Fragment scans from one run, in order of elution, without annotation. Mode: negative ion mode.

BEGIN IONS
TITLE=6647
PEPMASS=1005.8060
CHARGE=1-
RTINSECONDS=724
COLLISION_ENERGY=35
941.7810 999
663.3774 121
389.9630 118
166.0312 104
120.8987 65
END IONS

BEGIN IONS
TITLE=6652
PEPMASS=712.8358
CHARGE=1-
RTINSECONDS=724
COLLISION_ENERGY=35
304.9145 999
174.9564 658
440.8884 231
403.0204 174
181.0109 151
83.9715 150
517.8564 149
236.0946 145
140.1829 145
185.7802 134
END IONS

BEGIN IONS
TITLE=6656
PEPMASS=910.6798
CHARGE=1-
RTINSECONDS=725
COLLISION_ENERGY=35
494.5086 999
758.6732 848
398.9736 817
536.7785 798
283.1891 771
196.0540 761
99.0423 535
106.1105 486
END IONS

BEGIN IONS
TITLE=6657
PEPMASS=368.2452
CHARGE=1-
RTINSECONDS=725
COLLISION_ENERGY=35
324.0923 999
224.0762 690
296.0970 549
91.0137 224
185.1461 211
270.8291 204
179.1464 198
136.8488 195
END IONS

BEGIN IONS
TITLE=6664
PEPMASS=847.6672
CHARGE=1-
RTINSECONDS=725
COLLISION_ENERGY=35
669.5657 999
801.6608 722
627.5188 380
741.5970 228
531.8035 207
248.8594 186
242.2804 185
266.9818 171
161.1997 162
211.9247 161
END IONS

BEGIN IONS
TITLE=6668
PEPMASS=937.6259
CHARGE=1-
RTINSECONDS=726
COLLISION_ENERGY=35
892.6229 999
600.7230 110
251.9289 101
482.0539 98
457.8321 84
252.9303 75
145.0676 66
119.0169 60
95.9874 48
END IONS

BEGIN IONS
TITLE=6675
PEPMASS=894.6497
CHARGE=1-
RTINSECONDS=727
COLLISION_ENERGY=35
365.1039 999
341.7542 997
208.9367 897
189.9271 882
156.1899 854
147.1038 745
122.9419 651
124.9925 610
END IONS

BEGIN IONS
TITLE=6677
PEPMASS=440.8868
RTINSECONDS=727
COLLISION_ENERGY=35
174.9551 999
304.9126 938
146.9604 342
369.7149 47
276.9184 40
361.8753 38
75.1091 35
89.0748 34
269.7740 34
END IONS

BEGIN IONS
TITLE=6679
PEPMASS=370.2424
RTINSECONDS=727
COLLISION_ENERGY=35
112.9851 999
68.9953 682
237.9559 579
268.3098 526
108.9783 489
356.6718 482
325.6703 463
175.0598 451
END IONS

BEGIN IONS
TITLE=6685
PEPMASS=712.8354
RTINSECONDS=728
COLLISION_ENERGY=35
304.9147 999
174.9563 781
372.9026 278
440.8884 264
296.8640 159
187.9909 153
680.8790 149
622.1355 148
512.7245 145
120.1311 145
END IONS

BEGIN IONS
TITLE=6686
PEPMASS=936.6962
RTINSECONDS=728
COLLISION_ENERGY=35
648.6377 999
703.2010 944
671.2759 906
729.5560 884
146.1010 710
134.0233 654
END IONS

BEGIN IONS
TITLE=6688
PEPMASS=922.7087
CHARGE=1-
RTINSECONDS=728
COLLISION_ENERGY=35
744.6083 999
876.7047 569
742.6078 350
743.6063 286
648.2053 75
481.4036 74
639.3447 70
205.0932 64
252.0061 59
372.8328 57
END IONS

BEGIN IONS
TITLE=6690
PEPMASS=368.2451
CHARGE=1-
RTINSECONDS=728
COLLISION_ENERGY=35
324.0916 999
296.0956 590
199.0444 403
224.0765 355
220.8509 339
90.0537 311
64.0253 310
217.0473 291
200.9950 278
END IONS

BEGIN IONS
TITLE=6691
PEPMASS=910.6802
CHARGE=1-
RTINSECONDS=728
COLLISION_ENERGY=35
304.9124 999
190.0928 913
327.6688 890
264.7148 797
233.8305 742
140.0449 657
107.8857 545
END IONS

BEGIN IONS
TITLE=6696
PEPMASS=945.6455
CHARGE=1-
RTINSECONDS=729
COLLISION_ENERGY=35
112.9850 999
548.3676 254
221.0694 254
320.1893 243
234.0654 241
157.0798 227
190.1888 216
177.7960 205
160.1877 198
148.1372 195
END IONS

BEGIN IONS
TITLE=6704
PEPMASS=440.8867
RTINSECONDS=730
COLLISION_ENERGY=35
174.9552 999
304.9127 785
146.9603 302
145.8685 38
250.0222 32
133.8635 28
END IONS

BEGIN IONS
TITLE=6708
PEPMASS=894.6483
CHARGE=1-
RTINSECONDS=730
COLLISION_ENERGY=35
648.9715 999
233.2552 822
386.6530 819
214.2080 693
144.8579 565
113.8622 479
109.9165 461
END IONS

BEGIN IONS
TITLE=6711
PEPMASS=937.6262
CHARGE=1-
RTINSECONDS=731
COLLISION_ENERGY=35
892.6223 999
885.9974 99
609.1503 92
443.8179 91
547.2247 90
448.2200 88
374.1927 81
536.9585 78
520.6337 77
156.8871 71
END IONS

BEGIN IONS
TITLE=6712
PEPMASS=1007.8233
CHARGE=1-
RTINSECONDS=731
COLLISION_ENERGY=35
944.7850 999
416.0580 490
525.2498 436
257.0530 380
153.0978 379
200.9910 368
152.9361 323
144.1844 293
END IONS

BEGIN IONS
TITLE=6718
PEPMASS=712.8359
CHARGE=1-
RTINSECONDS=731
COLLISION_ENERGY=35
304.9145 999
174.9562 799
440.8894 337
372.9021 221
305.3711 206
524.9442 166
565.0953 164
706.5953 162
327.9372 161
698.8677 159
END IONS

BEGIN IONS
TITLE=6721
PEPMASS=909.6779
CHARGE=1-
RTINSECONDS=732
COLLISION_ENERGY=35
761.4023 999
641.4500 867
789.4561 853
444.3169 840
284.0668 785
264.9325 769
147.9097 692
166.0477 630
127.0982 622
121.9803 609
END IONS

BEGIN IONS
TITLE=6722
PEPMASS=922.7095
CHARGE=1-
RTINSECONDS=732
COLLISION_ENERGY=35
744.6081 999
876.7043 499
743.6072 406
742.6073 353
595.6061 97
896.9552 82
788.2448 80
437.7188 71
356.1909 70
539.1515 69
END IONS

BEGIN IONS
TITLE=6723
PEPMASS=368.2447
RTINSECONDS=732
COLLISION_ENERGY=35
324.0911 999
296.0971 726
224.0755 519
106.9268 317
143.1388 283
274.6996 277
126.1052 262
END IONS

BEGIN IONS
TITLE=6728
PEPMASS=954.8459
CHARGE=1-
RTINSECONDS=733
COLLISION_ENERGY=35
908.6429 999
776.5510 211
281.2469 199
672.5363 154
279.2313 90
664.0596 76
357.4298 66
158.8262 62
168.8777 59
180.1885 56
END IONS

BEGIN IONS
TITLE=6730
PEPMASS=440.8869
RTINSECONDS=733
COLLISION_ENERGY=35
174.9551 999
304.9126 934
146.9604 373
223.1002 44
435.5060 43
228.9344 41
366.2350 41
344.8795 36
END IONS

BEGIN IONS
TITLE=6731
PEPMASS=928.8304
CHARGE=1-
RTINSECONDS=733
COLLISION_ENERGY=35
281.2476 999
370.9946 845
747.2442 834
330.6668 694
759.8634 661
328.9058 602
246.2846 596
145.0387 515
124.9858 493
101.1243 357
END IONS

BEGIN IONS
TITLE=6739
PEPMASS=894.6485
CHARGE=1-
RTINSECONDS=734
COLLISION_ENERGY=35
507.8853 999
686.3696 984
601.4896 960
398.1033 955
243.2981 902
554.8917 847
218.9251 820
130.1717 740
173.0132 677
98.9312 433
END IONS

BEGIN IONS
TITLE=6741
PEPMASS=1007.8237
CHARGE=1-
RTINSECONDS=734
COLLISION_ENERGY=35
943.7854 999
904.0399 277
421.1192 270
595.9069 246
318.6747 244
262.0642 237
369.2001 235
124.1129 205
162.1018 202
END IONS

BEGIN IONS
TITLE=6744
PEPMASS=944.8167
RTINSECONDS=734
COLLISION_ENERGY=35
646.5394 999
377.1157 975
219.1134 965
267.8623 903
290.6912 892
141.0904 708
114.9718 703
117.9344 698
152.9413 685
133.8674 643
END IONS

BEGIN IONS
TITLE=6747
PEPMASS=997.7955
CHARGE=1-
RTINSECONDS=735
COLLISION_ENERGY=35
819.5810 999
861.6306 215
687.4846 173
413.3488 141
943.7862 132
262.3059 130
258.2989 128
268.3020 125
464.1301 121
214.0180 120
END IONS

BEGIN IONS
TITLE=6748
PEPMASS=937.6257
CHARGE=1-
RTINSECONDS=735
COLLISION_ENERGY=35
892.6216 999
182.1708 65
561.9133 65
763.9294 62
504.5537 60
191.1515 56
172.9008 52
135.0496 51
144.9391 51
131.8360 38
END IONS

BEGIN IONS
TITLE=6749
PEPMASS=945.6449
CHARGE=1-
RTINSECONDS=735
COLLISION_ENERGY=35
112.9850 999
885.9493 621
506.5665 593
250.0792 589
780.4620 567
396.8975 561
377.4112 560
823.6891 532
428.0384 528
208.9394 521
END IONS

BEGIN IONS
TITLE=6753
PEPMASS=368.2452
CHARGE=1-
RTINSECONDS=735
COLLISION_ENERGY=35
324.0916 999
224.0762 922
296.0966 502
83.0007 359
303.8407 333
160.2087 318
103.0599 315
151.1217 309
299.9912 307
END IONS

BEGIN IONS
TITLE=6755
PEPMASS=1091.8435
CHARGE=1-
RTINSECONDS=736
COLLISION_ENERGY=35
618.0474 999
686.8171 923
266.9493 882
357.1037 819
256.9568 798
170.0108 709
111.0631 613
111.8672 527
END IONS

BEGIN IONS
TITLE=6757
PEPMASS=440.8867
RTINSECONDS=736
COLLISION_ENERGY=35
174.9551 999
304.9125 837
146.9604 289
204.1864 36
70.0944 36
284.1945 35
236.7901 34
294.3200 33
104.0659 33
91.8607 32
END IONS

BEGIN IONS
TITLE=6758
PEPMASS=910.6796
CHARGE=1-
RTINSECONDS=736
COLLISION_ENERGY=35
286.0968 999
288.8035 793
167.0545 757
401.4746 749
231.1567 658
118.9540 511
96.0895 467
114.9497 464
101.0684 464
95.8973 351
END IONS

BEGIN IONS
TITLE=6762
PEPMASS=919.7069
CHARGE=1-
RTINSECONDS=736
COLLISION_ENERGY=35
742.6066 999
874.7024 385
741.6033 193
610.5085 24
628.5211 22
746.4740 14
752.4390 13
825.7097 13
372.8551 13
339.1664 12
END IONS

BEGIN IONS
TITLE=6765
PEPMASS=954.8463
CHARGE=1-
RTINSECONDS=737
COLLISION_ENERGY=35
909.6464 999
777.5449 355
819.5811 265
546.7217 113
551.3773 109
225.9945 104
724.0173 103
309.1272 95
210.0475 93
270.9219 86
END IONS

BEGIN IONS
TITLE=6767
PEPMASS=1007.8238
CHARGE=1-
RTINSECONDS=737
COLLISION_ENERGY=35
943.7800 999
343.2836 412
267.2205 385
503.1887 380
291.7423 375
266.1140 342
905.5858 333
211.0796 302
227.9687 299
127.8707 248
END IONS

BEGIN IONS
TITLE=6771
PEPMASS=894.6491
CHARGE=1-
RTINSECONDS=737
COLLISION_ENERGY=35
524.6808 999
320.0201 939
814.1425 918
525.8140 900
564.7324 896
349.3867 832
769.4671 829
870.6927 813
614.9741 805
301.0426 749
END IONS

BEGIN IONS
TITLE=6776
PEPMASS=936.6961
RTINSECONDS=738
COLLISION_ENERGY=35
860.3569 999
489.3233 984
851.6475 934
805.1459 924
709.7242 906
408.7424 820
515.9328 819
553.8713 813
275.0363 811
134.8821 650
END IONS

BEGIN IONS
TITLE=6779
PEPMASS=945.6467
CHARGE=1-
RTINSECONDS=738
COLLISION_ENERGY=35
112.9848 999
707.3154 517
843.2746 482
397.1528 463
222.1339 423
561.8124 380
134.0829 318
150.0323 299
END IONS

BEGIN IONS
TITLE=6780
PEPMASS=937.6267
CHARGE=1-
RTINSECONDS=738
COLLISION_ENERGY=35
892.6214 999
552.2012 82
482.1456 81
375.2809 80
424.9913 79
890.8846 74
605.7422 72
220.2150 70
144.1270 59
112.8843 41
END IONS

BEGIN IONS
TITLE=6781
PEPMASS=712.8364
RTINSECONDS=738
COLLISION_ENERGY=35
304.9148 999
174.9566 675
372.9018 136
143.0572 135
440.8872 131
426.2500 127
185.8061 120
170.9462 112
220.9288 104
END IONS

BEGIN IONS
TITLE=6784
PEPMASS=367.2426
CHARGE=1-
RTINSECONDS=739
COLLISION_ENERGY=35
324.0918 999
296.0970 852
224.0760 804
124.9425 360
295.9200 340
221.0651 337
82.0262 315
336.1389 302
244.2863 290
80.0205 271
END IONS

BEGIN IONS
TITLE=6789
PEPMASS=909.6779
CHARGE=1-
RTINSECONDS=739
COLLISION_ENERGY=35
906.9288 999
826.4293 956
427.3859 821
290.0145 723
282.8261 691
218.7860 653
145.1887 617
109.9015 507
111.8591 432
END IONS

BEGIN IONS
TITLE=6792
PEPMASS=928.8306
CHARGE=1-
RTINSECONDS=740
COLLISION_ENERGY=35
501.6995 999
664.1381 919
227.0867 890
454.2573 882
592.1697 846
675.9651 836
410.4642 832
258.0629 812
172.8427 797
491.2706 787
END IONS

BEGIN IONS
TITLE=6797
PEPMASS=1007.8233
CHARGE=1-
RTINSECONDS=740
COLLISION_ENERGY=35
943.7848 999
727.5240 380
1002.2084 308
477.8024 307
499.7789 306
294.3303 274
308.1512 270
247.0853 258
149.8641 252
251.1275 250
END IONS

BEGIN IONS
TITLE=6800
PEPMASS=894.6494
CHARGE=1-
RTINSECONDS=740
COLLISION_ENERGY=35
495.8935 999
422.3943 943
813.1165 933
675.7850 920
245.7793 874
209.2214 855
214.2538 840
531.3260 835
266.2893 742
128.9291 718
END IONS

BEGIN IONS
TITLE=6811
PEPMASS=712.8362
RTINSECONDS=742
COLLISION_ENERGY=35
304.9146 999
174.9564 875
440.8900 408
372.9015 388
108.0505 177
354.7766 163
508.4465 160
593.9685 152
493.5703 151
428.4039 147
END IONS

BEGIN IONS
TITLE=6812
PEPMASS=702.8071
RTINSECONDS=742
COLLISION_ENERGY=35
304.9142 999
174.9563 727
294.8850 621
164.9271 557
156.9545 407
85.9319 351
234.2072 327
241.7761 327
195.9463 326
570.3071 317
END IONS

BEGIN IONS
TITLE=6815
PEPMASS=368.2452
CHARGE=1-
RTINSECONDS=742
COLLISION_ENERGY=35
324.0918 999
224.0765 534
296.0972 313
140.8788 289
285.8363 273
288.0281 272
216.0110 265
268.3272 256
134.1548 251
338.1002 247
END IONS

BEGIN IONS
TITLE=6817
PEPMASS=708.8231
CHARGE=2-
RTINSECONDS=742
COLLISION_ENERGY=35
173.4108 999
173.4010 901
368.8885 265
174.9548 260
164.9261 200
774.9772 182
872.3614 173
316.5385 171
202.1535 168
1241.5153 155
END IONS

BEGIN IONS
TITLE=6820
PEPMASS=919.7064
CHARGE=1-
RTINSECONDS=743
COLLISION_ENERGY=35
742.6074 999
874.7034 446
741.6051 178
628.5201 22
874.8009 20
610.5108 20
644.3452 16
609.5074 14
257.3134 13
245.0889 13
END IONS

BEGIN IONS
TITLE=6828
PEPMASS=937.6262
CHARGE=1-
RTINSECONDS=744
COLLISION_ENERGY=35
892.6221 999
255.2830 88
153.8647 87
169.2050 85
122.1596 85
97.0445 45
END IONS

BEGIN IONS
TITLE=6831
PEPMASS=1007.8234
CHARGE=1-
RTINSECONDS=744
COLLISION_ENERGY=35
943.7805 999
318.6988 504
891.8908 465
319.2430 404
185.1009 345
142.0888 282
108.0178 213
END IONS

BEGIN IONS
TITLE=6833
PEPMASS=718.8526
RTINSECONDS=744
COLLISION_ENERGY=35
174.9564 999
242.9437 424
672.3601 274
310.9312 221
542.9611 165
606.8149 161
358.4212 156
539.2665 153
92.9629 147
503.7575 145
END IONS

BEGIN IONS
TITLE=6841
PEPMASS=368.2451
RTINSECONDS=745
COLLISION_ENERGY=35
324.0913 999
224.0763 635
296.0963 607
199.0450 301
245.8490 299
157.8141 287
72.9358 277
326.8023 269
147.1200 263
138.1481 234
END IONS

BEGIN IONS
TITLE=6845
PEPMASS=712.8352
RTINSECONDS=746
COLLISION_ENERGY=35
304.9146 999
174.9565 777
372.9009 292
133.8866 191
279.0421 171
599.0767 167
623.3679 139
603.9855 131
END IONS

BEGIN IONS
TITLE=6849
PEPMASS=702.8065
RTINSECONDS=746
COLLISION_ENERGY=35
304.9140 999
164.9272 651
294.8852 639
469.0519 389
174.9561 372
84.8812 306
END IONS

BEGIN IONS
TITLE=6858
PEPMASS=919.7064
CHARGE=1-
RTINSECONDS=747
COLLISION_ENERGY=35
742.6066 999
874.7026 487
741.6035 197
610.5070 39
873.6994 20
628.5235 16
419.7677 15
844.1806 14
823.4002 13
269.2704 12
END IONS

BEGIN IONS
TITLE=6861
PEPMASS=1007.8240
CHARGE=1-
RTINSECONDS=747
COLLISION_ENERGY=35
943.7828 999
585.4956 389
537.1378 371
261.7487 367
249.2307 353
399.4345 318
272.7019 312
150.0245 253
106.0829 196
111.0833 190
END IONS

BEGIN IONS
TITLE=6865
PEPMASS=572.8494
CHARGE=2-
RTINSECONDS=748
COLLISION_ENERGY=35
173.4088 999
164.9265 646
174.9551 505
368.8882 463
300.9009 460
232.9137 419
242.9423 327
173.3994 269
526.3365 214
230.4280 124
END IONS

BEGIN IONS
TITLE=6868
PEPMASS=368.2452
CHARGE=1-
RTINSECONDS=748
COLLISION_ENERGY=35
324.0917 999
296.0974 990
224.0758 623
169.0445 404
207.1589 397
131.9736 366
339.7550 362
74.0257 358
230.0476 351
164.8529 350
END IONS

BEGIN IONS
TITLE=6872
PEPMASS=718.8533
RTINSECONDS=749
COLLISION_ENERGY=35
174.9562 999
242.9430 468
310.9311 382
378.9192 348
138.0952 243
672.3665 220
573.7930 208
211.9139 196
301.9562 184
88.8976 176
END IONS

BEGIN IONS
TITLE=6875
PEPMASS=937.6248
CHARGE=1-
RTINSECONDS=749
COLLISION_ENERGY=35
892.6219 999
760.5258 147
770.4933 107
460.5614 104
178.2303 99
155.1040 92
173.8963 88
284.8596 85
228.8048 82
176.9688 77
END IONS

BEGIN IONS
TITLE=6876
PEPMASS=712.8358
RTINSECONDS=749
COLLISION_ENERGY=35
304.9144 999
174.9564 544
440.8900 290
372.9023 192
658.1857 141
137.1026 136
223.0279 124
138.9560 114
514.3812 110
END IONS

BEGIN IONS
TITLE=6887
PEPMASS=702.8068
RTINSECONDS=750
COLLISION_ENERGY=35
304.9145 999
294.8844 492
174.9564 471
164.9268 359
626.9839 330
362.8716 324
81.9881 299
171.2083 263
451.5436 258
134.8475 247
END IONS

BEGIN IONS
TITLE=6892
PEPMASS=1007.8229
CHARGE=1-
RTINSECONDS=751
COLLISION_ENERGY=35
943.7865 999
388.0898 267
386.4235 253
787.9843 249
225.9697 228
132.8598 202
155.1126 191
117.0349 184
129.9530 180
END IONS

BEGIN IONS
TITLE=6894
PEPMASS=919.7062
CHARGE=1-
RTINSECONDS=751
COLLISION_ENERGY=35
743.6064 999
875.7019 591
742.6061 298
741.6039 180
610.5091 35
549.6166 26
416.4906 24
195.9006 23
250.8648 23
235.8557 21
END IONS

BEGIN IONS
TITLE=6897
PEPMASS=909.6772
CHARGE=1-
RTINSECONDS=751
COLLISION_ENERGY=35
829.0568 999
464.1562 889
511.7490 858
343.8294 829
END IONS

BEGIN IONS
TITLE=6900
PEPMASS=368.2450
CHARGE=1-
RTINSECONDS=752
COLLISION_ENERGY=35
324.0917 999
224.0763 532
115.9331 420
268.0644 378
338.3988 376
184.1740 364
100.0498 350
61.0347 333
187.2178 331
346.8728 299
END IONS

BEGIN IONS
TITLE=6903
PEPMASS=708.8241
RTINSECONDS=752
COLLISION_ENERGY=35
174.9565 999
164.9275 662
578.0454 372
638.2656 356
154.1070 344
701.9097 335
222.8964 320
257.7363 311
338.1837 310
215.9220 285
END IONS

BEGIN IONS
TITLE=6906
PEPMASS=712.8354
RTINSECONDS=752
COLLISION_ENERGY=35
304.9145 999
174.9564 866
440.8888 323
518.3087 165
404.9737 152
187.1709 142
168.7957 133
250.8098 131
128.9825 124
END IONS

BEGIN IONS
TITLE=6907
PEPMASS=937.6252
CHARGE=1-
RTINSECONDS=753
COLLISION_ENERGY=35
892.6221 999
760.5244 116
579.4843 87
318.6776 78
255.1930 77
582.4778 77
298.1579 70
125.8716 58
114.9787 53
114.9081 48
END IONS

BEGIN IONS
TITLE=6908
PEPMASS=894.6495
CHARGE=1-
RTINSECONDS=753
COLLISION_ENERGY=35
835.9328 999
439.3792 974
743.8171 972
320.3489 967
267.8109 938
414.9246 908
102.9132 455
END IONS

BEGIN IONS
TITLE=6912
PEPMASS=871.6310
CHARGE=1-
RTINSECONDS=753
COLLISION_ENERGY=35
356.3797 999
273.9711 977
177.0565 826
116.1170 662
93.9323 494
92.1292 462
END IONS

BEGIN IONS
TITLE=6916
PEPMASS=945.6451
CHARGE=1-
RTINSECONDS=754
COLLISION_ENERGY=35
112.9850 999
432.0467 391
223.8278 389
234.0262 380
263.0303 368
120.9374 316
127.1622 289
END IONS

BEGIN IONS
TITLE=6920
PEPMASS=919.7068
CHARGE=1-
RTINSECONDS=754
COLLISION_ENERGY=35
742.6075 999
874.7032 350
741.6047 199
610.5113 32
609.5101 17
874.7996 15
742.5490 13
742.5253 12
END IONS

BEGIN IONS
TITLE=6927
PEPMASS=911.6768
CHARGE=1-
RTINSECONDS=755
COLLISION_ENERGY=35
648.6133 999
711.4458 987
440.9062 966
726.9219 955
478.5279 947
245.1284 910
366.3767 854
339.3857 847
177.9662 826
124.1552 739
END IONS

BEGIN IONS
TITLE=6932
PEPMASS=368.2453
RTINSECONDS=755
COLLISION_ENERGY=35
324.0912 999
224.0758 966
199.0439 458
268.0659 347
142.9369 296
61.0127 290
245.7807 257
267.2514 257
135.1043 256
97.8940 242
END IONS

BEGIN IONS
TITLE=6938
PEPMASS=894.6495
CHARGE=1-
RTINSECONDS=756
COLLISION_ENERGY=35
645.0674 999
300.0877 992
601.4518 982
323.9274 954
314.7051 936
198.9446 811
108.0459 524
106.9736 472
106.9337 465
99.9614 461
END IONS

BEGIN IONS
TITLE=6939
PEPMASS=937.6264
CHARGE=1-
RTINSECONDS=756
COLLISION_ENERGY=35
892.6218 999
802.5744 101
760.5248 81
876.5861 70
778.7405 64
909.1377 63
253.0697 60
380.0919 58
919.4229 57
358.0497 53
END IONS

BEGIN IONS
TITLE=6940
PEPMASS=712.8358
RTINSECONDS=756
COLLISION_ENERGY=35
304.9145 999
174.9563 537
372.9015 225
166.8592 126
203.1221 109
95.9094 104
149.1978 94
END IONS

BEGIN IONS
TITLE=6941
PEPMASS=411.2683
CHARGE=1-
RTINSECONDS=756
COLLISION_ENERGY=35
78.9183 999
363.3290 340
237.7870 338
376.8670 329
82.0295 320
116.8998 283
79.0827 277
END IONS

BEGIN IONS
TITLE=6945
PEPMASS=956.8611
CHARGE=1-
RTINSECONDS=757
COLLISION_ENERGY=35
281.2470 999
910.6450 920
820.5849 311
778.5380 291
751.2589 199
297.7756 185
920.7579 185
280.2754 182
720.2754 171
347.3969 161
END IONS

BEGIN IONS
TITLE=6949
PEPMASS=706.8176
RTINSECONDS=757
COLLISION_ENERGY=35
304.9149 999
434.8735 777
174.9560 700
177.8623 297
323.9583 274
125.8666 274
178.1793 268
428.2625 252
128.1070 230
END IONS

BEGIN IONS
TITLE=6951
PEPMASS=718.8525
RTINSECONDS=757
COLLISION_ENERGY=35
174.9564 999
242.9440 648
378.9193 355
672.3631 273
584.9452 205
521.6273 204
579.7243 202
136.0076 187
END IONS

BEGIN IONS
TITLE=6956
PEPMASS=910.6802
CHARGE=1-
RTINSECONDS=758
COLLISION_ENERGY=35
648.7503 999
576.8867 965
212.9753 945
563.7186 901
707.5750 875
240.0790 786
149.1361 676
169.9821 658
124.9710 636
END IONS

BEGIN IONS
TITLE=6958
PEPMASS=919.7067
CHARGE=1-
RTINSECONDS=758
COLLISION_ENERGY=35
742.6071 999
874.7028 420
741.6047 223
610.5106 29
628.5232 19
609.5043 15
794.5569 14
638.4744 12
746.3969 12
409.4930 11
END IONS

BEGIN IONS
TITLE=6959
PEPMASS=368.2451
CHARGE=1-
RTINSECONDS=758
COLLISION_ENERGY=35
324.0919 999
224.0756 526
296.0979 353
199.0448 224
121.9023 203
285.1260 199
END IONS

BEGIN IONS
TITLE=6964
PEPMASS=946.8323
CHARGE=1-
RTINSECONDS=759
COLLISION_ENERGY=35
112.9848 999
779.9069 402
648.5772 371
871.5944 353
526.2474 345
515.2476 328
546.1541 320
300.9639 303
258.2650 293
188.0193 270
END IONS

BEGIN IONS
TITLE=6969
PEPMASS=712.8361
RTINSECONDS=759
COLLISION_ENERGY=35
304.9146 999
174.9565 924
372.9018 292
505.1799 236
440.8862 181
390.7472 178
439.7541 172
164.9641 171
250.1378 168
164.0899 165
END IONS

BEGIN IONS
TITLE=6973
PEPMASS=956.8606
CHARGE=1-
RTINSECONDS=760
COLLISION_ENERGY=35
281.2467 999
910.6456 920
778.5391 301
574.1304 248
588.7115 247
316.6573 247
567.0568 245
840.5335 241
303.6672 226
336.3085 222
END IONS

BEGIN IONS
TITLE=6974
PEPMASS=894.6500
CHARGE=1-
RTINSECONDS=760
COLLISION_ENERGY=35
685.8446 999
573.7391 782
248.1129 774
285.8248 740
157.0347 599
106.8598 573
END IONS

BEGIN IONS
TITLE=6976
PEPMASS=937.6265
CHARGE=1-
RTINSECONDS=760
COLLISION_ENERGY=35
892.6227 999
760.5263 173
691.0081 103
814.1801 94
453.3075 92
459.4349 91
914.6667 89
298.3259 89
372.3070 83
638.5492 83
END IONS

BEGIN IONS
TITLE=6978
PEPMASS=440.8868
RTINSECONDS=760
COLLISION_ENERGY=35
174.9552 999
304.9125 981
146.9604 366
68.9797 42
114.8816 40
123.8514 40
79.8683 39
292.2438 39
232.1566 37
END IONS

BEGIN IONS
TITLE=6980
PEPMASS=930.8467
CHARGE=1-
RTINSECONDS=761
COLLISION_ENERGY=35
281.2469 999
794.5577 353
611.6206 290
623.7873 290
648.0087 285
253.2140 284
281.2314 279
279.0515 266
155.1252 240
219.1120 239
END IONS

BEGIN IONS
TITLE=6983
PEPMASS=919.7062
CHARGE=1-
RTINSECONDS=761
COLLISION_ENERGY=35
742.6066 999
874.7022 353
741.6033 193
610.5117 39
628.5206 25
609.5087 19
525.3474 13
307.0477 12
393.1581 11
213.1357 11
END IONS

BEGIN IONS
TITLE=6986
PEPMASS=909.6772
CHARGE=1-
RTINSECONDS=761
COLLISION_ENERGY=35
346.1328 999
854.4022 967
654.8267 917
337.3968 870
326.0891 776
138.9593 692
131.0025 657
130.0025 642
115.0292 614
144.0998 607
END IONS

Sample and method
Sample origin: Homo sapiens
Acquired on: Obitrap ID-X Tribrid
Study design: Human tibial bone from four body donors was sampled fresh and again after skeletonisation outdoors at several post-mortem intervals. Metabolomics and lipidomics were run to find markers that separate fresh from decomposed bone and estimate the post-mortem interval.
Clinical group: deceased body donor
Method: HILIC, negative ESI, metabolomics
Material: tibial bone
Time: 872 days post-mortem
Decomposition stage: Skeletonised
Title: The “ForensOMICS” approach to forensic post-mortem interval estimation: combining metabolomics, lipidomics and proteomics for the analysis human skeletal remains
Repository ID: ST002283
